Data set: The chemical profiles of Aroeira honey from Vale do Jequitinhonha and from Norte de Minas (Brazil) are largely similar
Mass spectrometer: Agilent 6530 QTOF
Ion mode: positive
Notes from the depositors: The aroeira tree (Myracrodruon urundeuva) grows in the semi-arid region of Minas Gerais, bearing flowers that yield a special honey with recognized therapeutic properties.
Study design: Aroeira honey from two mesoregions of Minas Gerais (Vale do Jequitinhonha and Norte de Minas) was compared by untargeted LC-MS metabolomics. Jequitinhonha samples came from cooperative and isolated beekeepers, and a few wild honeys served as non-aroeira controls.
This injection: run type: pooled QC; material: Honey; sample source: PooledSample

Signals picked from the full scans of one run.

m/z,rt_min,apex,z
469.087,11.58,1.1e3,-
249.038,11.59,4.0e3,-
395.201,11.59,2.5e3,-
157.120,11.59,2.4e3,-
459.127,11.59,2.3e3,-
171.099,11.59,1.9e3,-
393.185,11.59,1.7e3,-
411.175,11.59,1.3e3,-
389.182,11.59,1.3e3,-
261.131,11.59,1.2e3,-
407.160,11.59,1.1e3,-
321.125,11.59,1.1e3,-
481.112,11.59,1.1e3,-
279.004,11.59,1.1e3,-
257.132,11.60,3.2e3,-
407.121,11.60,2.5e3,-
325.034,11.60,1.8e3,-
231.048,11.60,1.7e3,-
281.132,11.60,1.5e3,-
150.125,11.60,1.1e3,-
194.069,11.60,1.1e3,-
641.330,11.61,1.9e3,-
361.114,11.61,1.6e3,-
359.212,11.61,1.5e3,-
259.115,11.61,1.4e3,-
478.171,11.61,1.3e3,-
251.123,11.61,1.2e3,-
425.211,11.61,1.1e3,-
478.165,11.62,1.9e3,-
137.057,11.62,1.6e3,-
167.104,11.62,1.2e3,-
325.098,11.62,1.2e3,-
391.277,11.62,1.1e3,-
379.282,11.62,1.1e3,-
381.143,11.63,2.5e3,-
241.140,11.63,1.5e3,-
253.103,11.63,1.2e3,-
236.159,11.63,1.2e3,-
309.089,11.63,1.1e3,-
162.107,11.63,1.1e3,-
229.137,11.64,3.3e3,-
118.916,11.64,1.9e3,-
348.121,11.64,1.8e3,-
281.098,11.64,1.8e3,-
152.013,11.64,1.1e3,-
373.179,11.64,2.9e3,1
297.108,11.64,1.8e3,-
279.155,11.64,1.4e3,-
349.090,11.65,2.5e3,-
269.096,11.65,1.8e3,-
197.114,11.65,1.4e3,-
153.129,11.65,1.3e3,-
190.084,11.65,1.3e3,-
150.122,11.65,1.1e3,-
181.050,11.66,1.7e3,-
412.173,11.66,1.6e3,-
209.111,11.66,1.6e3,-
271.112,11.66,1.4e3,-
315.109,11.66,1.2e3,-
227.121,11.67,4.4e3,-
261.099,11.67,3.0e3,-
217.079,11.67,1.8e3,-
191.101,11.68,2.9e3,-
195.088,11.68,2.7e3,-
348.083,11.68,1.6e3,-
213.078,11.68,1.2e3,-
177.052,11.68,1.1e3,-
223.128,11.69,4.6e3,-
537.250,11.69,3.1e3,-
224.138,11.69,1.9e3,-
105.067,11.69,1.9e3,-
237.101,11.69,1.6e3,-
337.115,11.69,2.4e3,-
450.209,11.69,1.4e3,-
414.192,11.69,1.3e3,-
313.152,11.69,1.3e3,-
167.030,11.69,1.2e3,-
280.148,11.69,1.2e3,-
446.174,11.69,1.2e3,-
121.061,11.70,2.9e3,-
479.187,11.70,1.9e3,-
286.138,11.70,1.8e3,-
133.098,11.70,1.7e3,-
109.071,11.70,1.4e3,-
373.181,11.71,3.5e3,1
243.117,11.71,2.5e3,-
318.123,11.71,1.8e3,-
240.134,11.71,1.5e3,-
255.115,11.71,1.4e3,-
170.992,11.71,1.2e3,-
262.104,11.71,1.1e3,-
406.214,11.72,3.4e3,-
433.180,11.72,1.3e3,-
269.132,11.72,1.2e3,-
263.121,11.72,1.1e3,-
353.096,11.73,2.1e3,-
432.182,11.73,1.3e3,-
283.096,11.73,1.1e3,-
144.098,11.74,1.4e3,-
352.097,11.74,1.4e3,-
395.208,11.74,1.1e3,-
410.148,11.75,3.6e3,-
118.915,11.75,2.0e3,-
334.147,11.75,1.7e3,-
297.235,11.75,1.5e3,-
349.181,11.75,1.1e3,-
225.147,11.75,1.1e3,-
123.096,11.75,3.6e3,-
255.118,11.75,1.4e3,-
150.125,11.75,1.2e3,-
143.058,11.75,1.1e3,-
315.152,11.76,2.7e3,-
411.156,11.76,1.4e3,-
217.094,11.76,1.1e3,-
130.062,11.77,2.9e3,-
307.110,11.77,1.7e3,-
355.166,11.77,1.4e3,-
311.105,11.77,1.3e3,-
344.147,11.78,2.5e3,-
243.150,11.78,1.7e3,-
245.076,11.78,1.5e3,-
179.066,11.78,1.3e3,-
261.038,11.78,1.2e3,-
253.139,11.78,1.2e3,-
133.048,11.78,1.1e3,-
277.094,11.78,1.1e3,-
158.058,11.79,1.7e3,-
415.161,11.79,1.5e3,-
148.109,11.80,4.0e3,-
288.976,11.80,2.3e3,-
384.074,11.80,2.0e3,-
218.044,11.80,1.8e3,-
235.059,11.80,1.8e3,-
306.099,11.80,1.4e3,-
453.173,11.80,1.4e3,-
221.115,11.80,1.3e3,-
237.990,11.80,1.1e3,-
495.095,11.80,4.6e3,1
328.071,11.80,4.4e3,-
232.025,11.80,3.4e3,-
469.153,11.80,3.0e3,-
107.046,11.80,2.9e3,-
329.066,11.80,2.8e3,-
368.094,11.80,2.4e3,-
359.018,11.80,2.2e3,-
194.989,11.80,1.9e3,-
142.119,11.80,1.9e3,-
402.084,11.80,1.8e3,-
248.957,11.80,1.8e3,-
365.029,11.80,1.8e3,-
331.106,11.80,1.7e3,-
427.099,11.80,1.7e3,-
154.058,11.80,1.6e3,-
479.118,11.80,1.6e3,-
371.062,11.80,1.6e3,-
236.057,11.80,1.5e3,-
136.109,11.80,1.5e3,-
193.069,11.80,1.4e3,-
371.095,11.80,1.4e3,-
207.045,11.80,1.3e3,-
307.107,11.80,1.3e3,-
427.139,11.80,1.2e3,-
323.135,11.80,1.2e3,-
206.971,11.80,1.2e3,-
127.071,11.80,1.1e3,-
147.980,11.80,1.1e3,-
262.235,11.81,4.0e3,-
309.128,11.81,3.7e3,1
291.193,11.81,3.6e3,1
379.104,11.81,3.2e3,-
237.107,11.81,3.0e3,-
175.021,11.81,2.9e3,-
194.972,11.81,2.9e3,-
232.130,11.81,2.8e3,-
102.125,11.81,2.8e3,-
349.113,11.81,1.7e3,-
265.097,11.81,1.5e3,-
193.155,11.81,1.2e3,-
313.174,11.81,1.2e3,-
223.062,11.81,1.1e3,-
161.092,11.81,1.1e3,-
209.113,11.82,4.4e3,-
289.096,11.82,2.6e3,-
153.125,11.82,2.4e3,-
221.027,11.82,2.2e3,-
305.064,11.82,1.6e3,-
441.802,11.82,1.5e3,-
118.911,11.82,1.5e3,-
195.093,11.82,1.5e3,-
385.114,11.82,1.4e3,-
126.965,11.82,1.2e3,-
246.203,11.83,4.4e3,-
111.041,11.83,3.5e3,-
289.098,11.83,2.9e3,-
163.110,11.83,2.2e3,-
223.125,11.83,1.6e3,-
307.075,11.83,1.3e3,-
271.114,11.83,1.1e3,-
239.091,11.83,1.1e3,-
191.103,11.84,3.3e3,-
181.120,11.84,3.0e3,-
270.112,11.84,1.9e3,-
251.122,11.84,1.3e3,-
210.120,11.84,1.3e3,-
210.147,11.84,1.2e3,-
316.115,11.85,3.2e3,-
315.104,11.85,2.0e3,-
149.093,11.85,1.8e3,-
299.055,11.85,1.6e3,-
159.077,11.85,1.3e3,-
355.172,11.85,1.2e3,-
361.214,11.85,1.1e3,-
264.100,11.85,2.8e3,-
243.153,11.85,2.2e3,-
428.229,11.86,3.2e3,2
297.025,11.86,1.8e3,-
299.086,11.86,1.3e3,-
412.172,11.87,3.2e3,1
275.115,11.87,2.4e3,-
121.096,11.87,1.6e3,-
270.146,11.87,1.4e3,-
195.059,11.87,1.3e3,-
381.142,11.88,2.2e3,-
209.045,11.88,1.5e3,-
151.075,11.88,1.3e3,-
365.114,11.89,2.5e3,-
581.277,11.89,2.3e3,-
449.788,11.89,1.8e3,-
116.928,11.89,1.5e3,-
151.070,11.89,1.3e3,-
207.028,11.89,1.2e3,-
213.146,11.90,3.3e3,-
228.100,11.90,1.6e3,-
223.092,11.90,1.6e3,-
257.106,11.90,1.5e3,-
289.120,11.90,1.2e3,-
167.058,11.90,1.1e3,-
441.297,11.90,1.1e3,-
253.138,11.91,4.7e3,1
304.130,11.91,3.4e3,-
365.109,11.91,2.7e3,-
305.135,11.91,1.6e3,-
261.129,11.91,1.6e3,-
186.145,11.91,1.6e3,-
405.101,11.91,1.8e3,-
201.013,11.91,1.4e3,-
137.094,11.91,1.4e3,-
210.088,11.91,1.1e3,-
249.145,11.91,1.1e3,-
337.115,11.92,1.9e3,-
441.169,11.92,1.6e3,-
111.088,11.92,1.5e3,-
207.097,11.92,1.4e3,-
293.126,11.93,5.2e3,-
348.121,11.93,2.1e3,-
279.064,11.93,1.9e3,-
295.162,11.93,1.2e3,-
109.026,11.93,1.1e3,-
329.170,11.94,4.4e3,-
297.237,11.94,3.8e3,-
261.043,11.94,1.6e3,-
579.291,11.94,1.3e3,-
325.265,11.94,1.3e3,-
525.259,11.94,1.2e3,-
379.277,11.94,1.1e3,-
249.106,11.95,3.1e3,-
455.179,11.95,2.5e3,1
279.156,11.95,1.8e3,-
348.086,11.95,1.5e3,-
141.955,11.95,1.5e3,-
273.171,11.95,1.5e3,-
313.173,11.95,1.5e3,-
427.094,11.95,1.4e3,-
251.121,11.95,1.4e3,-
349.122,11.95,1.3e3,-
317.112,11.95,1.2e3,-
224.136,11.95,1.2e3,-
249.042,11.95,1.1e3,-
161.056,11.96,2.1e3,-
209.077,11.96,1.9e3,-
349.094,11.96,1.9e3,-
348.081,11.96,1.8e3,-
310.135,11.96,1.3e3,-
167.032,11.96,1.2e3,-
176.983,11.96,2.0e3,-
181.083,11.96,1.8e3,-
427.139,11.96,1.5e3,-
441.798,11.96,1.5e3,-
331.106,11.96,1.4e3,-
123.114,11.96,1.3e3,-
144.098,11.96,1.3e3,-
158.151,11.97,4.2e3,-
376.194,11.97,2.6e3,-
130.062,11.97,2.3e3,-
247.128,11.97,2.0e3,-
120.078,11.97,1.8e3,-
221.112,11.97,1.6e3,-
119.084,11.97,1.4e3,-
150.122,11.97,1.4e3,-
267.152,11.97,1.3e3,-
121.026,11.98,4.0e3,-
405.243,11.98,3.3e3,-
445.795,11.98,2.5e3,-
251.157,11.98,2.3e3,-
369.059,11.98,2.1e3,-
241.942,11.98,2.0e3,-
943.992,11.98,1.4e3,-
346.123,11.98,1.3e3,-
133.060,11.98,1.2e3,-
253.101,11.98,1.1e3,-
297.107,11.99,3.1e3,-
220.109,11.99,2.9e3,-
163.071,11.99,1.7e3,-
136.109,11.99,1.2e3,-
257.115,12.00,3.2e3,-
240.939,12.00,2.5e3,-
308.086,12.00,2.4e3,-
273.128,12.00,1.6e3,-
244.939,12.00,1.5e3,-
170.994,12.00,1.2e3,-
421.207,12.00,1.1e3,-
383.156,12.00,1.1e3,-
158.057,12.00,1.1e3,-
209.047,12.00,1.1e3,-
335.102,12.01,4.9e3,1
367.062,12.01,4.4e3,1
450.240,12.01,3.8e3,-
159.081,12.01,2.3e3,-
118.915,12.01,2.2e3,-
397.140,12.01,1.6e3,-
200.105,12.01,1.5e3,-
143.059,12.01,1.3e3,-
114.089,12.01,1.1e3,-
314.175,12.01,1.1e3,-
313.122,12.02,2.5e3,1
265.019,12.02,2.0e3,-
241.938,12.02,1.5e3,-
241.089,12.02,1.2e3,-
476.213,12.02,1.1e3,-
363.169,12.02,1.1e3,-
353.240,12.02,3.0e3,-
129.099,12.02,2.4e3,-
287.144,12.02,2.0e3,-
223.131,12.02,1.6e3,-
352.096,12.02,1.6e3,-
428.157,12.02,1.5e3,-
317.121,12.02,1.1e3,-
281.041,12.02,1.1e3,-
207.101,12.02,1.0e3,-
170.150,12.03,1.3e3,-
203.077,12.03,1.2e3,-
198.145,12.03,1.2e3,-
151.035,12.05,2.7e3,-
111.010,12.05,2.3e3,-
242.944,12.06,5.1e3,-
240.943,12.06,1.9e3,-
335.106,12.06,1.6e3,-
137.962,12.06,1.4e3,-
126.965,12.06,1.2e3,-
185.116,12.07,4.5e3,-
113.964,12.07,3.4e3,-
182.984,12.07,2.9e3,-
185.042,12.07,2.5e3,-
101.965,12.07,1.9e3,-
199.076,12.07,1.4e3,-
100.957,12.07,2.9e3,-
112.956,12.07,1.2e3,-
131.930,12.08,3.4e3,-
299.089,12.08,2.4e3,-
209.115,12.08,1.9e3,-
204.058,12.08,1.1e3,-
102.128,12.10,2.0e3,-
141.090,12.10,1.5e3,-
158.004,12.10,1.4e3,-
155.107,12.10,1.3e3,-
335.138,12.11,2.2e3,-
198.149,12.11,1.7e3,-
149.045,12.11,1.3e3,-
148.112,12.11,1.3e3,-
141.020,12.11,1.1e3,-
130.159,12.12,2.9e3,-
160.077,12.12,2.3e3,-
137.133,12.12,1.4e3,-
106.065,12.12,2.5e3,-
405.245,12.12,1.3e3,-
319.117,12.12,1.2e3,-
345.155,12.12,1.1e3,-
